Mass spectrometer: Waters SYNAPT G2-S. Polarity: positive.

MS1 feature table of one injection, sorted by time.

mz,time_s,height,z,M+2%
213.023,280,2.5e2,-,-
350.882,281,1.2e3,-,-
139.964,281,5.5e2,-,-
392.881,281,4.2e2,-,-
100.944,281,3.9e2,-,-
342.831,281,3.0e2,-,-
135.992,281,2.5e2,-,-
265.193,281,2.3e2,-,-
283.889,281,1.6e2,-,-
257.097,282,4.0e2,-,-
414.848,282,3.2e2,-,-
377.902,282,2.4e2,-,-
234.187,282,2.2e2,-,-
384.818,282,2.0e2,-,-
334.910,283,6.8e2,-,-
193.180,283,2.9e2,-,-
467.821,283,2.7e2,-,-
274.878,283,2.6e2,-,-
265.973,283,2.5e2,-,-
158.965,283,2.5e2,-,-
204.028,283,2.3e2,-,-
286.127,283,2.2e2,-,-
202.873,283,1.9e2,-,-
339.891,283,1.8e2,-,-
257.935,284,5.8e2,-,-
287.938,284,3.8e2,-,-
389.818,284,3.1e2,-,-
219.900,284,3.0e2,-,-
159.006,284,2.9e2,-,-
208.984,285,5.6e2,-,-
244.904,285,5.3e2,-,-
195.912,285,2.5e2,-,-
110.010,285,2.4e2,-,-
368.891,285,1.9e2,-,-
218.976,287,6.5e2,-,-
150.971,287,4.4e2,-,-
204.923,287,3.5e2,-,-
385.887,287,3.3e2,-,-
144.032,287,3.0e2,-,-
205.914,287,2.5e2,-,-
